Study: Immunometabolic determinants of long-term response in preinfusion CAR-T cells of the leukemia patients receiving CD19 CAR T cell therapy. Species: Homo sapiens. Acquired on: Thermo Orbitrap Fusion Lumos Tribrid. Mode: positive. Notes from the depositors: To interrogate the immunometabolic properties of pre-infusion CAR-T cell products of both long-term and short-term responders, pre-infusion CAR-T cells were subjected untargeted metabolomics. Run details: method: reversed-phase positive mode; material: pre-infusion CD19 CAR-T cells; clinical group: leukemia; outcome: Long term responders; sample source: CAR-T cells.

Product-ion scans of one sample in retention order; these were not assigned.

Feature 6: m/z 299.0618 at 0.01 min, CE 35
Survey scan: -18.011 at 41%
mass_to_charge:73.0467; intensity:23.9,
mass_to_charge:91.0572; intensity:14.1,
mass_to_charge:266.9995; intensity:22.8,
mass_to_charge:267.0176; intensity:17.0,
mass_to_charge:268.9968; intensity:45.3,
mass_to_charge:281.0515; intensity:47.0,
mass_to_charge:283.0307; intensity:26.9,
mass_to_charge:283.0491; intensity:62.6,
mass_to_charge:285.0282; intensity:55.1,
mass_to_charge:299.0623; intensity:100.0

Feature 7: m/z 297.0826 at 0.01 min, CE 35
mass_to_charge:73.0467; intensity:28.7,
mass_to_charge:91.0573; intensity:20.9,
mass_to_charge:225.0433; intensity:22.9,
mass_to_charge:227.0224; intensity:4.6,
mass_to_charge:229.0019; intensity:4.3,
mass_to_charge:248.9884; intensity:3.4,
mass_to_charge:265.0203; intensity:23.3,
mass_to_charge:266.9995; intensity:75.6,
mass_to_charge:281.0516; intensity:100.0,
mass_to_charge:283.0309; intensity:77.2

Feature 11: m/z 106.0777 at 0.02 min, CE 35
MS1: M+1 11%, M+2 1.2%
mass_to_charge:65.0385; intensity:6.8,
mass_to_charge:79.0542; intensity:1.0,
mass_to_charge:91.0542; intensity:100.0,
mass_to_charge:95.0491; intensity:1.2,
mass_to_charge:106.0777; intensity:8.7

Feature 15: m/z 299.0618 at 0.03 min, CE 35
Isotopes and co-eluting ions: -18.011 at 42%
mass_to_charge:58.6937; intensity:54.7,
mass_to_charge:60.8298; intensity:52.8,
mass_to_charge:63.8897; intensity:57.6,
mass_to_charge:66.3350; intensity:52.4,
mass_to_charge:79.2699; intensity:52.7,
mass_to_charge:147.4438; intensity:52.9,
mass_to_charge:178.2825; intensity:100.0,
mass_to_charge:199.2548; intensity:56.5,
mass_to_charge:211.3124; intensity:58.9,
mass_to_charge:281.7979; intensity:59.7

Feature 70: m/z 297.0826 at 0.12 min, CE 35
mass_to_charge:73.0467; intensity:27.2,
mass_to_charge:91.0573; intensity:21.9,
mass_to_charge:209.0119; intensity:3.9,
mass_to_charge:225.0434; intensity:23.2,
mass_to_charge:227.0227; intensity:4.8,
mass_to_charge:229.0019; intensity:5.5,
mass_to_charge:265.0202; intensity:19.7,
mass_to_charge:266.9996; intensity:72.1,
mass_to_charge:281.0516; intensity:100.0,
mass_to_charge:283.0309; intensity:79.3

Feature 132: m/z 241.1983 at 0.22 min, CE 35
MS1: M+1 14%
mass_to_charge:55.0542; intensity:2.6,
mass_to_charge:75.0260; intensity:70.2,
mass_to_charge:77.0418; intensity:2.7,
mass_to_charge:81.0697; intensity:2.7,
mass_to_charge:93.0365; intensity:100.0,
mass_to_charge:95.0854; intensity:3.0,
mass_to_charge:115.0574; intensity:8.6,
mass_to_charge:213.1672; intensity:8.4,
mass_to_charge:225.0435; intensity:3.8,
mass_to_charge:241.1987; intensity:42.5

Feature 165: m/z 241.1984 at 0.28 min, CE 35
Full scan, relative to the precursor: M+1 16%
mass_to_charge:55.0542; intensity:3.0,
mass_to_charge:69.0698; intensity:3.1,
mass_to_charge:75.0259; intensity:74.9,
mass_to_charge:93.0365; intensity:100.0,
mass_to_charge:95.0853; intensity:3.4,
mass_to_charge:115.0572; intensity:7.4,
mass_to_charge:119.0521; intensity:3.7,
mass_to_charge:213.1671; intensity:6.9,
mass_to_charge:225.0431; intensity:4.1,
mass_to_charge:241.1987; intensity:44.1

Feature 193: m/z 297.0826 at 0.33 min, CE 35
mass_to_charge:73.0467; intensity:30.0,
mass_to_charge:91.0573; intensity:24.0,
mass_to_charge:223.0277; intensity:3.6,
mass_to_charge:225.0434; intensity:24.6,
mass_to_charge:227.0228; intensity:4.2,
mass_to_charge:229.0019; intensity:4.1,
mass_to_charge:265.0204; intensity:23.0,
mass_to_charge:266.9997; intensity:76.0,
mass_to_charge:281.0516; intensity:100.0,
mass_to_charge:283.0310; intensity:90.9

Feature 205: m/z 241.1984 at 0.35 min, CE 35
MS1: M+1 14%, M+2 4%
mass_to_charge:59.0310; intensity:3.2,
mass_to_charge:75.0259; intensity:79.4,
mass_to_charge:81.0697; intensity:3.3,
mass_to_charge:93.0365; intensity:100.0,
mass_to_charge:95.0854; intensity:3.0,
mass_to_charge:109.1007; intensity:2.1,
mass_to_charge:115.0572; intensity:9.9,
mass_to_charge:213.1670; intensity:9.0,
mass_to_charge:225.0432; intensity:3.6,
mass_to_charge:241.1985; intensity:45.7

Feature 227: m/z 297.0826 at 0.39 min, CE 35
mass_to_charge:73.0469; intensity:27.5,
mass_to_charge:91.0574; intensity:24.0,
mass_to_charge:209.0118; intensity:3.4,
mass_to_charge:225.0433; intensity:22.1,
mass_to_charge:227.0225; intensity:4.2,
mass_to_charge:229.0016; intensity:4.1,
mass_to_charge:265.0201; intensity:21.5,
mass_to_charge:266.9995; intensity:74.7,
mass_to_charge:281.0514; intensity:100.0,
mass_to_charge:283.0307; intensity:82.4

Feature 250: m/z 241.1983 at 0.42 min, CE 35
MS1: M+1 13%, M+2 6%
mass_to_charge:55.0541; intensity:3.4,
mass_to_charge:75.0259; intensity:73.7,
mass_to_charge:77.0416; intensity:2.8,
mass_to_charge:81.0699; intensity:2.6,
mass_to_charge:93.0365; intensity:100.0,
mass_to_charge:95.0854; intensity:3.1,
mass_to_charge:115.0573; intensity:9.0,
mass_to_charge:213.1672; intensity:7.6,
mass_to_charge:225.0435; intensity:3.0,
mass_to_charge:241.1987; intensity:42.7

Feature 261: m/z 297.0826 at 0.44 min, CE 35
mass_to_charge:73.0467; intensity:33.6,
mass_to_charge:91.0573; intensity:27.5,
mass_to_charge:223.0279; intensity:3.3,
mass_to_charge:225.0434; intensity:32.0,
mass_to_charge:227.0227; intensity:8.3,
mass_to_charge:229.0020; intensity:6.6,
mass_to_charge:265.0204; intensity:12.3,
mass_to_charge:266.9997; intensity:91.9,
mass_to_charge:281.0516; intensity:41.4,
mass_to_charge:283.0310; intensity:100.0
